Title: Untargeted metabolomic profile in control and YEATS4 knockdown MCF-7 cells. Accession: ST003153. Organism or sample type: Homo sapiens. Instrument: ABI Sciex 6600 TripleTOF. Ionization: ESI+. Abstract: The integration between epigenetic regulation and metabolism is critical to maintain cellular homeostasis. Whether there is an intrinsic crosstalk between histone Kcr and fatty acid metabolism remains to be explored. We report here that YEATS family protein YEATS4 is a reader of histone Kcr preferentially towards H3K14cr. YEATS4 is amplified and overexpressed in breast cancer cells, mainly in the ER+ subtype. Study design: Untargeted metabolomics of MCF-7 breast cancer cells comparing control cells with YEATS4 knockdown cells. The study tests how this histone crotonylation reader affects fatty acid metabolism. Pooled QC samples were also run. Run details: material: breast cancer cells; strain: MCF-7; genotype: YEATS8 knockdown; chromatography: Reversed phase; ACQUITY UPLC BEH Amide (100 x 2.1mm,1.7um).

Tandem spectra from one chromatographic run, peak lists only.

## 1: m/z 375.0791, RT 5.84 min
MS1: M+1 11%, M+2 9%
[
207.023	1.00
151.051	0.15
152.039	0.08
169.066	0.08
191.055	0.08
262.159	0.08
70.069	0.05
72.080	0.05
175.125	0.05
226.069	0.05
]

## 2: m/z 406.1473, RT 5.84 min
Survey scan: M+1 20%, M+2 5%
[
406.151	1.00
388.136	0.09
244.091	0.07
305.097	0.07
147.084	0.04
207.025	0.04
54.024	0.02
70.069	0.02
93.097	0.02
110.068	0.02
118.121	0.02
120.068	0.02
126.048	0.02
130.057	0.02
]

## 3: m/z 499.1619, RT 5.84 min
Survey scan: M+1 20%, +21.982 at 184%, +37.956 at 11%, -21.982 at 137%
[
353.090	1.00
]

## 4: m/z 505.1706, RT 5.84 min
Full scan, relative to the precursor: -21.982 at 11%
[
191.048	1.00
359.102	0.60
337.108	0.42
353.090	0.30
324.049	0.05
169.064	0.03
261.131	0.03
341.083	0.03
342.070	0.03
458.527	0.03
499.161	0.03
]

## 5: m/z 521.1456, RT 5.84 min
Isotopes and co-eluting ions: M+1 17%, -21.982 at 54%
[
353.087	1.00
521.148	0.84
375.071	0.55
191.044	0.20
207.021	0.11
357.054	0.08
359.113	0.06
337.105	0.05
335.065	0.04
]

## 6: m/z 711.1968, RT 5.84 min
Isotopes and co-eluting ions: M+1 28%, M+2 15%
[
543.147	1.00
527.165	0.97
711.197	0.48
359.107	0.42
521.155	0.32
375.079	0.28
353.095	0.23
565.119	0.17
207.027	0.11
381.080	0.09
397.055	0.09
191.048	0.06
418.982	0.06
525.121	0.06
]

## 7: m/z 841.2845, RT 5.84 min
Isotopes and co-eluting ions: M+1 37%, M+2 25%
[
841.286	1.00
695.210	0.86
673.238	0.85
527.152	0.33
543.140	0.24
375.076	0.11
182.853	0.07
191.050	0.07
359.094	0.07
505.180	0.07
549.137	0.07
677.219	0.07
711.220	0.07
768.191	0.07
]

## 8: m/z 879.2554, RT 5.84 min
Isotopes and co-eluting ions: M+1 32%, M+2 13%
[
543.134	1.00
879.251	0.88
695.228	0.34
711.201	0.34
733.200	0.26
527.174	0.24
673.246	0.14
264.105	0.06
359.099	0.06
375.085	0.06
549.134	0.06
565.129	0.06
689.205	0.06
806.204	0.06
]

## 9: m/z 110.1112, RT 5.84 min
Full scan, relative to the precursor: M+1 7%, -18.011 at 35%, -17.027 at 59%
[
49.061	1.00
46.039	0.21
73.062	0.21
45.064	0.19
93.085	0.16
74.067	0.11
72.054	0.07
42.044	0.06
44.059	0.04
41.037	0.03
]

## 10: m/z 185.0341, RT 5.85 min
[
124.009	1.00
49.062	0.41
93.085	0.36
96.015	0.29
97.995	0.21
102.972	0.21
125.007	0.21
46.038	0.14
56.966	0.14
67.985	0.14
73.062	0.14
74.067	0.14
87.105	0.14
98.991	0.14
]

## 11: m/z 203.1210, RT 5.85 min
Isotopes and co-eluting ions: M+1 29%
[
70.066	1.00
98.062	0.48
144.068	0.28
72.080	0.12
74.024	0.12
116.077	0.12
143.084	0.12
55.054	0.08
56.051	0.08
58.033	0.08
60.061	0.08
71.051	0.08
80.057	0.08
85.030	0.08
]

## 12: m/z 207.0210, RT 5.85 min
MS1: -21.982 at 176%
[
106.068	1.00
70.065	0.50
71.054	0.50
98.062	0.50
100.037	0.50
142.941	0.50
150.844	0.50
164.141	0.50
176.975	0.50
46.029	0.43
92.993	0.43
93.100	0.43
93.940	0.43
136.940	0.43
]

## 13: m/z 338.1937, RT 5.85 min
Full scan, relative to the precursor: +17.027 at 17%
[
191.046	1.00
192.049	0.65
70.066	0.13
321.171	0.13
112.090	0.10
175.129	0.10
115.087	0.06
116.071	0.06
173.032	0.06
210.053	0.06
266.071	0.06
267.083	0.06
278.155	0.06
279.143	0.06
]

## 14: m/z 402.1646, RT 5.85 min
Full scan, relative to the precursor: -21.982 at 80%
[
199.077	1.00
226.084	0.60
70.071	0.40
231.214	0.40
331.138	0.40
385.099	0.40
74.040	0.20
80.894	0.20
83.982	0.20
85.988	0.20
129.029	0.20
149.881	0.20
155.053	0.20
162.831	0.20
]

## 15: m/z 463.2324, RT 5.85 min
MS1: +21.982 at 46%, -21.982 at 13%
[
220.104	1.00
72.082	0.44
133.068	0.44
285.170	0.44
307.141	0.44
129.107	0.29
130.051	0.29
147.077	0.29
157.108	0.29
175.079	0.29
202.090	0.29
203.073	0.29
244.128	0.29
268.138	0.29
]

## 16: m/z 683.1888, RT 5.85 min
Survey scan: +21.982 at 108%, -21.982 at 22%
[
537.117	1.00
237.997	0.14
278.191	0.14
359.086	0.14
376.883	0.14
515.156	0.14
519.090	0.14
673.227	0.14
71.953	0.07
133.064	0.07
177.020	0.07
200.915	0.07
220.091	0.07
287.760	0.07
]

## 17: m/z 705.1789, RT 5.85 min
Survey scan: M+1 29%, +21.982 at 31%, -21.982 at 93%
[
559.098	1.00
705.169	0.73
521.148	0.68
537.117	0.66
683.182	0.27
541.112	0.20
369.075	0.13
413.029	0.13
527.165	0.13
48.984	0.07
90.948	0.07
140.919	0.07
208.023	0.07
219.173	0.07
]

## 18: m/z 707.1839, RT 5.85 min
[
561.097	1.00
539.132	0.48
191.046	0.32
521.161	0.32
523.136	0.32
543.111	0.32
559.108	0.32
705.161	0.32
68.907	0.16
94.982	0.16
192.057	0.16
286.907	0.16
359.113	0.16
360.896	0.16
]

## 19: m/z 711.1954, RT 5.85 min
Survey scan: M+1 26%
[
543.144	1.00
527.158	0.82
375.079	0.42
565.119	0.28
711.194	0.19
359.107	0.12
207.023	0.10
381.099	0.07
397.057	0.07
191.057	0.05
282.761	0.05
339.225	0.05
651.164	0.05
]

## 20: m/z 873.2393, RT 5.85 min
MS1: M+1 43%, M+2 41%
[
873.231	1.00
727.173	0.86
705.169	0.46
543.147	0.35
689.216	0.35
527.162	0.28
559.098	0.21
232.140	0.14
375.085	0.14
521.167	0.14
711.208	0.14
711.850	0.14
726.109	0.14
249.229	0.07
]

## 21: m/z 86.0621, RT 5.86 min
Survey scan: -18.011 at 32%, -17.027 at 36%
[
69.037	1.00
41.039	0.82
42.037	0.27
43.049	0.14
44.015	0.14
58.053	0.14
67.080	0.14
45.996	0.12
47.042	0.12
53.009	0.12
54.011	0.12
56.054	0.12
57.061	0.12
58.987	0.12
]

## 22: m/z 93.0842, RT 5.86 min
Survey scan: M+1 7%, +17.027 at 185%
[
49.060	1.00
44.997	0.16
46.036	0.15
42.041	0.06
41.038	0.04
43.047	0.04
47.073	0.04
48.055	0.04
48.915	0.04
73.060	0.04
93.085	0.04
]

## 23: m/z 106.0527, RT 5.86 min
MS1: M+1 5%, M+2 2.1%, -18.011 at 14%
[
42.035	1.00
60.046	0.95
43.019	0.11
]

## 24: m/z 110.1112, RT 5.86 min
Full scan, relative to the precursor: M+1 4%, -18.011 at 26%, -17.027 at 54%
[
49.060	1.00
73.061	0.17
46.037	0.15
93.083	0.14
45.065	0.14
74.066	0.09
42.042	0.08
72.054	0.05
41.037	0.05
]

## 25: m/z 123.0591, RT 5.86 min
[
42.035	1.00
49.060	0.37
80.051	0.33
41.026	0.23
74.066	0.10
73.061	0.10
78.035	0.09
82.052	0.09
123.060	0.09
72.052	0.07
40.019	0.05
53.040	0.05
93.082	0.05
92.100	0.04
]

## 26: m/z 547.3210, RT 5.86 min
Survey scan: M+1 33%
[
547.317	1.00
84.045	0.90
56.050	0.38
41.040	0.06
85.030	0.06
147.080	0.06
191.051	0.06
400.242	0.06
530.299	0.06
44.016	0.03
55.020	0.03
70.070	0.03
95.015	0.03
113.074	0.03
]

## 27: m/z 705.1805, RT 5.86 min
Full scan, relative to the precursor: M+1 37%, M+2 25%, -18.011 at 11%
[
705.190	1.00
559.114	0.87
537.120	0.71
521.144	0.50
547.333	0.30
319.064	0.20
381.093	0.20
391.064	0.20
527.171	0.20
105.944	0.10
169.064	0.10
179.860	0.10
191.043	0.10
207.025	0.10
]

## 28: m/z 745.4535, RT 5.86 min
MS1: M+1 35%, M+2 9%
[
745.454	1.00
]

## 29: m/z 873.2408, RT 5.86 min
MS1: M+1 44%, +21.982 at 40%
[
745.454	1.00
]

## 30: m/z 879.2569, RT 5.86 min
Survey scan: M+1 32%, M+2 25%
[
711.193	1.00
543.136	0.93
527.167	0.66
733.191	0.63
695.216	0.58
359.109	0.18
375.087	0.12
689.211	0.12
802.456	0.12
873.243	0.12
57.999	0.06
74.960	0.06
134.908	0.06
138.092	0.06
]

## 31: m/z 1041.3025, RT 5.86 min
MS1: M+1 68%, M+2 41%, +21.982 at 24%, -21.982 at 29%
[
1041.294	1.00
879.279	0.56
895.241	0.54
543.126	0.30
705.171	0.30
857.261	0.23
873.222	0.23
41.962	0.15
527.171	0.15
695.231	0.15
711.178	0.15
733.184	0.15
895.363	0.15
282.152	0.08
]

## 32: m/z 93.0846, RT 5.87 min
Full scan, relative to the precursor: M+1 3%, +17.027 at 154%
[
49.062	1.00
93.082	0.11
45.031	0.09
46.039	0.09
41.038	0.04
42.043	0.04
74.066	0.04
]

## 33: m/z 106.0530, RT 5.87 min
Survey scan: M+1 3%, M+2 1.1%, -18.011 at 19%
[
60.046	1.00
42.035	0.94
43.019	0.12
]

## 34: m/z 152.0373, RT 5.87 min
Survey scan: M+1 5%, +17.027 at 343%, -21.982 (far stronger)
[
84.046	1.00
56.052	0.13
]

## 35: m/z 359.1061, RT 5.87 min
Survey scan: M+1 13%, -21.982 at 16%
[
191.047	1.00
173.036	0.03
]

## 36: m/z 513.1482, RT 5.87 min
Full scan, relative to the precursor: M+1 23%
[
191.045	1.00
345.091	0.83
177.027	0.52
359.107	0.22
367.079	0.10
173.039	0.04
353.095	0.04
375.062	0.04
499.142	0.04
505.173	0.04
]

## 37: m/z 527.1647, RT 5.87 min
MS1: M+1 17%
[
359.107	1.00
191.047	0.82
527.164	0.26
381.085	0.18
]

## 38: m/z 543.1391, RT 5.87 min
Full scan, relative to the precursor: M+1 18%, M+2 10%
[
207.023	1.00
375.079	0.46
359.101	0.46
191.049	0.35
527.174	0.11
543.136	0.11
381.093	0.08
397.060	0.08
449.781	0.05
]

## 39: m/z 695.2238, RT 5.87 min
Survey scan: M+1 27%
[
527.164	1.00
359.101	0.21
695.231	0.19
549.140	0.13
191.049	0.04
381.090	0.03
]

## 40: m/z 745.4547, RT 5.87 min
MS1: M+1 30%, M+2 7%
[
745.454	1.00
]

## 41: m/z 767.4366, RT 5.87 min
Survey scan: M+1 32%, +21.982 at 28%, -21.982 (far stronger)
[
745.454	1.00
767.435	0.44
]

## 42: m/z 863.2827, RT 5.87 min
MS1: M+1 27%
[
767.435	1.00
527.161	0.26
695.224	0.10
717.209	0.07
746.444	0.04
]

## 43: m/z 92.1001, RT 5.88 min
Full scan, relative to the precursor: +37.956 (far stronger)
[
45.065	1.00
42.043	0.71
46.072	0.38
41.038	0.30
73.061	0.23
44.060	0.13
62.090	0.08
72.055	0.08
74.067	0.08
40.035	0.04
48.054	0.04
49.062	0.04
61.067	0.04
86.079	0.04
]

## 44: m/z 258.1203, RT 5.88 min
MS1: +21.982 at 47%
[
104.109	1.00
125.002	0.47
184.082	0.21
86.102	0.21
60.083	0.15
71.074	0.04
98.978	0.04
166.064	0.04
]

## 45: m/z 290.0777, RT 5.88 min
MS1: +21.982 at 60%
[
185.029	1.00
124.011	0.60
104.113	0.52
189.028	0.27
113.992	0.23
141.035	0.19
86.098	0.14
100.009	0.14
115.054	0.14
96.020	0.09
112.009	0.09
125.012	0.09
144.003	0.09
171.013	0.09
]

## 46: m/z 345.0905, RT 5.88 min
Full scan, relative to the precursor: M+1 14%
[
177.035	1.00
191.041	0.60
159.015	0.14
160.000	0.10
124.008	0.07
175.129	0.07
50.980	0.03
62.984	0.03
70.071	0.03
72.084	0.03
81.074	0.03
98.991	0.03
117.019	0.03
130.107	0.03
]

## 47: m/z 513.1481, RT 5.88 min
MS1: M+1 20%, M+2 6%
[
191.045	1.00
345.086	0.82
177.033	0.42
359.104	0.35
513.154	0.12
367.076	0.08
160.006	0.04
207.031	0.04
258.125	0.04
327.081	0.04
328.060	0.04
360.108	0.04
381.095	0.04
]

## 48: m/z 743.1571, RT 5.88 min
[
345.101	1.00
359.101	1.00
602.810	1.00
177.040	0.67
191.055	0.67
375.086	0.67
408.166	0.67
418.121	0.67
513.141	0.67
527.170	0.67
528.184	0.67
529.101	0.67
543.126	0.67
567.191	0.67
]

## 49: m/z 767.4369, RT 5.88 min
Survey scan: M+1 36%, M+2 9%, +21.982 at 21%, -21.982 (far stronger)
[
767.434	1.00
749.418	0.01
]

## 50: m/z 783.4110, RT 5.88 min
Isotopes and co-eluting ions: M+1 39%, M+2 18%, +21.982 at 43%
[
767.434	1.00
783.409	0.32
]

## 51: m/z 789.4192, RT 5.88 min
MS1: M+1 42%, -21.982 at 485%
[
789.415	1.00
745.388	0.10
783.397	0.04
771.422	0.03
727.387	0.02
753.444	0.02
715.377	0.01
191.055	0.01
577.351	0.01
709.364	0.01
759.400	0.01
772.371	0.01
786.996	0.01
]

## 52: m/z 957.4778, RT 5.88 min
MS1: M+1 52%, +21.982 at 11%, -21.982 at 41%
[
789.415	1.00
811.397	0.44
781.400	0.23
737.363	0.15
745.384	0.15
767.360	0.12
771.395	0.12
793.404	0.06
]

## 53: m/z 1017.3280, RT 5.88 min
[
1017.324	1.00
957.480	0.67
871.270	0.40
681.206	0.33
789.423	0.19
695.215	0.14
767.368	0.14
811.397	0.14
496.761	0.10
527.160	0.10
737.390	0.10
781.384	0.10
790.394	0.10
849.288	0.10
]

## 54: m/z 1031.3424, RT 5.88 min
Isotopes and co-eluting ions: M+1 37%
[
1031.349	1.00
695.219	0.20
885.260	0.15
863.290	0.14
1017.324	0.09
871.258	0.05
375.075	0.04
527.170	0.04
552.480	0.04
681.209	0.04
849.239	0.04
957.471	0.04
968.706	0.04
1017.584	0.04
]

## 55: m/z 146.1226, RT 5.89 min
[
87.048	1.00
43.020	0.85
45.036	0.62
60.083	0.46
58.067	0.08
44.050	0.03
]

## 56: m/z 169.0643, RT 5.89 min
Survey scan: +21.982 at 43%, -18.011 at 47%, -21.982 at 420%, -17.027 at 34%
[
87.048	1.00
134.064	0.94
96.045	0.29
60.083	0.23
43.020	0.12
45.034	0.12
124.080	0.09
146.122	0.09
55.055	0.06
57.074	0.06
57.895	0.06
58.070	0.06
79.055	0.06
95.061	0.06
]

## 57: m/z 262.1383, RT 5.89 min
[
85.030	1.00
184.972	0.18
60.084	0.13
134.065	0.13
142.038	0.13
144.108	0.13
59.076	0.09
218.154	0.09
262.140	0.09
53.940	0.04
56.967	0.04
58.071	0.04
71.076	0.04
84.084	0.04
]

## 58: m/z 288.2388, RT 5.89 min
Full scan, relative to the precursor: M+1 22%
[
72.083	1.00
288.241	0.94
84.084	0.26
169.067	0.26
189.168	0.26
229.175	0.26
130.091	0.17
151.063	0.17
175.146	0.17
49.009	0.09
55.054	0.09
60.087	0.09
69.027	0.09
85.031	0.09
]

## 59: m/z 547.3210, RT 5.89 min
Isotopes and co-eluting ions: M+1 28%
[
547.323	1.00
311.190	0.04
530.295	0.04
191.045	0.03
288.236	0.03
400.244	0.03
70.066	0.02
127.093	0.02
155.084	0.02
293.189	0.02
294.172	0.02
354.247	0.02
365.212	0.02
382.246	0.02
]

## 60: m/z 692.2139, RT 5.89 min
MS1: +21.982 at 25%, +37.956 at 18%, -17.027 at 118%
[
547.323	1.00
527.160	0.78
689.200	0.47
359.106	0.38
530.285	0.28
521.156	0.19
524.135	0.19
528.161	0.19
543.136	0.19
545.106	0.19
546.097	0.19
549.146	0.19
114.149	0.09
171.048	0.09
]
